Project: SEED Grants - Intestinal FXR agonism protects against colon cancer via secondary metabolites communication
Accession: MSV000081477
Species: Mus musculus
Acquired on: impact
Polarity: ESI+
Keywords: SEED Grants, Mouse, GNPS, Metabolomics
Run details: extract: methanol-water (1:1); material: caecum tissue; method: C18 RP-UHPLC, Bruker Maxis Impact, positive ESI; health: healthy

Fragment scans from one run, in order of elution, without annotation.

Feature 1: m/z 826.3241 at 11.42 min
(826.3190 999)
(233.1760 907)
(447.2961 789)
(525.3499 765)
(505.3352 764)
(795.5507 735)
(612.4141 718)
(728.5012 705)
(641.4365 705)
(670.4568 630)
(117.0916 625)
(583.3954 622)
(583.8915 597)
(496.3303 592)
(737.5037 584)
(612.9193 575)
(438.2873 570)
(621.4180 558)
(699.9858 528)
(467.3072 523)
(175.1335 500)
(380.2440 499)

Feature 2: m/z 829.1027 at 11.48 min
(826.0748 999)
(825.8179 968)
(826.3208 765)
(826.5698 462)
(825.5639 235)
(175.1342 175)
(233.1726 166)
(699.4724 143)
(679.4619 126)
(513.0043 119)
(554.8719 118)
(811.3093 114)
(811.8147 113)
(728.5129 109)
(505.3328 101)
(447.2968 101)
(811.5615 100)
(699.9839 99)
(738.5190 97)
(525.8541 92)
(811.0563 90)
(467.8102 83)

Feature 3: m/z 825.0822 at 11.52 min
(233.1755 999)
(505.3362 824)
(117.0918 815)
(175.1326 791)
(737.5009 721)
(467.3102 715)
(447.2937 708)
(612.4152 706)
(621.4165 669)
(554.8750 651)
(563.3794 618)
(583.3946 617)
(438.2884 581)
(554.3743 562)
(795.5461 543)
(679.4648 542)
(409.2681 509)
(583.8986 482)
(496.3299 478)
(699.4780 473)
(186.1245 466)
(729.0023 439)

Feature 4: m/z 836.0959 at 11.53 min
(175.1329 999)
(233.1729 675)
(117.0910 663)
(505.3348 535)
(795.5594 370)
(641.4332 340)
(389.2478 302)
(679.4562 295)
(291.2125 280)
(469.3134 273)
(527.3595 268)
(781.5325 264)
(621.4146 261)
(665.4440 255)
(467.3098 253)
(554.3687 242)
(670.4517 237)
(607.4025 233)
(157.1234 222)
(115.0761 205)
(751.0071 205)
(489.3294 201)

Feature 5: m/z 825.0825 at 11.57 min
(117.0916 999)
(175.1329 979)
(505.3339 948)
(233.1749 892)
(795.5474 798)
(621.4195 776)
(612.4130 766)
(737.5034 762)
(447.2941 735)
(554.3726 692)
(563.3762 692)
(389.2516 678)
(525.3524 667)
(467.3076 660)
(670.4568 569)
(699.4769 565)
(496.3288 555)
(679.4620 552)
(186.1241 539)
(641.4384 500)
(409.2664 486)
(291.2201 484)

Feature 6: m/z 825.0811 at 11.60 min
(233.1752 999)
(175.1342 941)
(505.3330 895)
(563.3762 728)
(447.2920 702)
(737.5054 675)
(496.3302 649)
(186.1260 648)
(117.0916 625)
(438.2871 624)
(795.5466 611)
(525.3510 607)
(621.4181 572)
(612.4141 571)
(641.4361 560)
(679.4584 548)
(583.3892 524)
(554.3747 521)
(670.4547 500)
(699.4756 499)
(728.4984 480)
(467.3065 470)

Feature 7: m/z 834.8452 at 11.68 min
(175.1331 999)
(117.0921 762)
(233.1743 453)
(186.1247 414)
(795.5397 406)
(489.3177 391)
(115.0742 388)
(460.3006 379)
(728.5020 346)
(576.8887 333)
(796.5451 316)
(670.4457 307)
(447.3020 304)
(389.2534 302)
(547.3624 289)
(621.4155 283)
(157.1226 257)
(429.2839 257)
(563.3743 250)
(612.4202 249)
(291.2171 235)
(371.2397 235)

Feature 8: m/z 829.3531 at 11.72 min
(826.0645 999)
(825.8152 948)
(826.3240 663)
(826.5717 416)
(117.0906 396)
(233.1726 314)
(175.1352 300)
(825.5768 273)
(826.8303 213)
(505.3313 127)
(699.9827 117)
(99.0822 112)
(389.2504 106)
(621.4264 92)
(737.5004 90)
(641.9261 87)
(487.3260 81)
(563.3714 81)
(195.1447 80)
(796.5615 79)
(497.3345 79)
(554.8677 78)

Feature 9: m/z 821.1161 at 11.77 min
(175.1345 999)
(233.1749 688)
(117.0920 620)
(563.3773 580)
(505.3335 524)
(621.4198 507)
(291.2169 463)
(679.4605 440)
(447.2911 427)
(737.4999 425)
(795.5444 367)
(612.4157 361)
(467.3084 350)
(583.3917 337)
(554.3661 300)
(487.3261 272)
(670.4567 254)
(186.1252 253)
(554.8727 248)
(583.9012 246)
(641.4307 245)
(796.5526 239)

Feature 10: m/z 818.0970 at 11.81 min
(233.1743 999)
(175.1324 724)
(117.0903 534)
(291.2151 437)
(505.3384 393)
(115.0745 313)
(563.3784 305)
(737.5034 280)
(679.4592 262)
(621.4180 229)
(795.5508 227)
(157.1236 224)
(215.1493 213)
(447.2862 188)
(389.2529 174)
(622.4232 174)
(738.5068 166)
(349.2570 165)
(371.2365 163)
(255.1582 157)
(186.1263 155)
(157.1034 154)

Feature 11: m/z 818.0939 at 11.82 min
(175.1339 999)
(117.0905 882)
(233.1757 877)
(291.2154 682)
(679.4615 573)
(115.0752 506)
(621.4186 435)
(505.3361 429)
(186.1250 422)
(563.3837 359)
(157.1198 341)
(447.2952 335)
(389.2560 303)
(313.2015 296)
(349.2598 237)
(795.5448 217)
(737.4992 198)
(87.0450 197)
(255.1552 195)
(429.2842 192)
(234.1754 181)
(407.2965 174)

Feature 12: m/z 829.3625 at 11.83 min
(826.3246 999)
(826.0682 827)
(825.8162 526)
(175.1322 440)
(826.5745 401)
(825.5624 363)
(826.8163 266)
(233.1737 233)
(255.1572 179)
(157.1216 164)
(505.3367 164)
(447.3056 148)
(612.4153 145)
(117.0897 138)
(787.0463 117)
(827.0672 103)
(737.5005 101)
(99.0791 99)
(549.3680 99)
(729.4955 95)
(827.1149 87)
(115.0716 84)

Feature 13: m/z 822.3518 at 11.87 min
(117.0919 999)
(175.1329 953)
(233.1744 817)
(447.2929 684)
(563.3765 653)
(505.3346 637)
(679.4597 602)
(795.5421 572)
(737.5034 549)
(621.4171 526)
(389.2540 510)
(554.3730 506)
(496.3278 466)
(186.1246 458)
(612.4158 442)
(525.3505 434)
(115.0763 391)
(291.2170 384)
(438.2886 380)
(467.3081 379)
(244.1651 361)
(583.3925 332)

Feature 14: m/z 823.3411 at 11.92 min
(175.1331 999)
(233.1754 829)
(505.3357 812)
(117.0916 777)
(554.3737 723)
(563.3778 646)
(496.3300 643)
(447.2916 615)
(795.5450 604)
(737.5056 586)
(583.3921 573)
(621.4189 549)
(641.4354 535)
(612.4140 533)
(679.4567 529)
(389.2527 521)
(670.4551 509)
(525.3496 506)
(186.1240 436)
(115.0769 405)
(554.8719 397)
(699.4778 387)

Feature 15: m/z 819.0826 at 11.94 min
(175.1331 999)
(233.1750 839)
(117.0910 559)
(291.2178 372)
(621.4140 312)
(563.3738 303)
(505.3376 284)
(737.5040 277)
(795.5490 259)
(115.0769 251)
(447.2914 245)
(679.4568 244)
(157.1237 208)
(583.3942 198)
(176.1378 162)
(641.4336 157)
(429.2814 151)
(349.2588 148)
(244.1625 143)
(738.5029 141)
(467.3054 139)
(389.2552 136)

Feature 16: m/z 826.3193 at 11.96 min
(826.3176 999)
(641.4345 813)
(505.3359 798)
(233.1764 791)
(447.2938 770)
(621.4164 734)
(583.3939 724)
(175.1336 722)
(563.3776 718)
(737.5024 718)
(612.4113 703)
(554.3704 701)
(467.3075 665)
(699.4773 645)
(525.3511 602)
(795.5380 601)
(670.4587 586)
(186.1239 561)
(117.0922 544)
(641.9396 538)
(728.4990 513)
(409.2664 497)

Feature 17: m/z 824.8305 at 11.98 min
(175.1339 999)
(737.5021 837)
(233.1742 827)
(563.3752 782)
(496.3299 722)
(679.4593 704)
(447.2926 698)
(583.3928 684)
(117.0903 644)
(621.4168 640)
(505.3362 607)
(554.3694 594)
(467.3079 566)
(795.5452 559)
(389.2536 554)
(409.2672 552)
(612.4120 548)
(670.4541 534)
(641.4339 512)
(496.8334 499)
(438.2889 473)
(699.4764 459)

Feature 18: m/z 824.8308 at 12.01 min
(175.1334 999)
(233.1750 969)
(583.3959 927)
(525.3515 922)
(737.5003 919)
(496.3306 912)
(467.3064 881)
(795.5420 868)
(447.2937 865)
(554.3708 859)
(505.3341 854)
(621.4184 832)
(186.1242 766)
(117.0916 766)
(438.2892 743)
(612.4136 725)
(699.4716 679)
(670.4559 662)
(679.4589 657)
(612.9187 639)
(563.3780 628)
(641.4313 624)

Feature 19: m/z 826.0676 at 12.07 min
(826.0676 999)
(554.3707 263)
(612.4139 237)
(438.2877 235)
(525.3505 223)
(496.3298 221)
(583.3925 220)
(467.3072 220)
(641.4311 214)
(670.4524 210)
(554.8708 196)
(699.4755 191)
(728.4960 191)
(612.9125 189)
(380.2450 185)
(795.5403 182)
(409.2663 163)
(505.3343 159)
(699.9792 156)
(757.5140 155)
(525.8515 153)
(473.9798 150)

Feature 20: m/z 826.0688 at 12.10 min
(826.0672 999)
(496.3315 150)
(467.3094 146)
(612.4112 132)
(525.3513 132)
(670.4557 115)
(438.2896 103)
(641.4376 97)
(699.4761 92)
(473.9788 92)
(554.3704 91)
(583.8949 91)
(493.3267 90)
(728.9971 89)
(583.3915 87)
(409.2649 86)
(612.9141 84)
(641.9355 83)
(728.4926 82)
(380.2475 75)
(795.5436 74)
(758.0197 74)

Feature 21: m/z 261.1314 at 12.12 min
(261.1315 999)
(184.1021 138)
(172.0844 120)
(178.1628 95)
(121.9667 88)
(162.1000 76)
(174.0788 72)
(147.0919 71)
(161.1069 68)
(235.1112 68)
(137.0913 67)
(175.0598 66)
(92.0574 65)
(132.0840 64)
(202.1410 63)
(199.0863 62)
(131.0723 59)
(178.0871 59)
(205.1813 58)
(121.0572 56)
(151.1109 56)
(154.9701 55)

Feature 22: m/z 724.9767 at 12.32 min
(701.9623 999)
(703.9587 474)
(683.9518 230)
(702.9604 152)
(711.9584 149)
(582.0132 121)
(681.9534 115)
(685.9489 76)
(602.0166 75)
(637.9451 70)
(724.9729 66)
(704.9542 56)
(713.9623 47)
(684.9528 39)

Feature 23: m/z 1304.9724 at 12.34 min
(701.9608 999)
(703.9573 409)
(1304.9679 185)
(683.9506 155)
(702.9639 132)
(711.9576 110)
(704.9607 51)
(685.9499 48)
(713.9551 44)
(684.9540 39)

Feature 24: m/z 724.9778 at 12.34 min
(701.9623 999)
(703.9575 411)
(702.9620 153)
(683.9525 143)
(711.9548 132)
(582.0162 98)
(681.9556 86)
(685.9546 64)
(602.0204 58)
(713.9575 51)
(704.9595 43)
(663.9417 37)
(724.9780 36)
(121.9639 36)

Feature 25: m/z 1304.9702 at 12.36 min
(701.9604 999)
(703.9597 405)
(683.9532 204)
(1304.9711 154)
(702.9626 128)
(711.9561 102)
(685.9508 62)
(704.9603 56)
(713.9630 38)
